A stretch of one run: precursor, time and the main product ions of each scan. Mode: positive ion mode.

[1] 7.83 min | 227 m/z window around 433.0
top (> 60 %): [55.055 / 210.149]
high (25–60 %): [59.061 / 100.116 / 228.160 / 242.175 / 337.212 / 409.231]
mid (5–25 %): [227.176 / 369.239]

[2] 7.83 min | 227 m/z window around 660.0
top (> 60 %): [100.116]
high (25–60 %): [182.154 / 210.149]
mid (5–25 %): [55.055 / 83.093 / 111.044 / 128.071 / 182.191 / 209.165 / 599.402]

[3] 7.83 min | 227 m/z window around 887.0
top (> 60 %): [164.921]
high (25–60 %): [85.035 / 87.050 / 89.066 / 95.054 / 100.116 / 111.044 / 180.895 / 210.149 / 409.232]

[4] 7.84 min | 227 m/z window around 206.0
top (> 60 %): [100.116]
mid (5–25 %): [53.039 / 55.055 / 59.061 / 65.039 / 79.059 / 83.093 / 91.059 / 95.054 / 101.118]

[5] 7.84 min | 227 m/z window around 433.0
top (> 60 %): [55.055 / 210.149]
high (25–60 %): [59.061 / 100.116 / 228.160 / 242.175 / 337.212 / 409.231]
mid (5–25 %): [227.175 / 369.239]

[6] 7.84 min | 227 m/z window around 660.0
top (> 60 %): [100.116]
high (25–60 %): [182.154 / 210.149]
mid (5–25 %): [55.055 / 83.093 / 111.044 / 128.071 / 182.191 / 209.165 / 599.401]

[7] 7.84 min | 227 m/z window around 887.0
top (> 60 %): [164.921]
high (25–60 %): [87.050 / 89.066 / 99.048 / 100.116 / 111.044 / 115.039 / 180.895 / 210.149 / 409.232]

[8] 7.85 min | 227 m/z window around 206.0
top (> 60 %): [100.116]
mid (5–25 %): [53.039 / 55.055 / 59.061 / 65.039 / 79.059 / 83.093 / 91.060 / 95.054 / 101.118]

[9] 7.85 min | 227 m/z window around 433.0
top (> 60 %): [55.055 / 210.149]
high (25–60 %): [59.061 / 100.116 / 227.176 / 228.160 / 242.175 / 337.212 / 409.231]
mid (5–25 %): [369.239]

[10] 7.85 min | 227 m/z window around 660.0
top (> 60 %): [100.116]
high (25–60 %): [182.154 / 210.149]
mid (5–25 %): [55.055 / 83.093 / 111.044 / 128.071 / 182.191 / 209.165 / 599.402]

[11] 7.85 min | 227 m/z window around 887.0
top (> 60 %): [164.921]
high (25–60 %): [87.050 / 89.066 / 95.054 / 99.048 / 100.116 / 111.044 / 115.039 / 180.895 / 210.149]

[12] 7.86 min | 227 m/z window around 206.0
top (> 60 %): [100.116]
mid (5–25 %): [53.039 / 55.055 / 59.061 / 65.039 / 79.059 / 83.093 / 91.059 / 95.054 / 101.118]

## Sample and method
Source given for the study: Air samples (PM2.5)
Acquired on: Q Exactive HF-X
Preparation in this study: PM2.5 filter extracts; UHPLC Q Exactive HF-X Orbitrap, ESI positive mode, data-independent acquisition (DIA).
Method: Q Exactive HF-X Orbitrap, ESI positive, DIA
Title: MCOH LC-Orbitrap HRMS ESI+ POC Dataset
Keywords: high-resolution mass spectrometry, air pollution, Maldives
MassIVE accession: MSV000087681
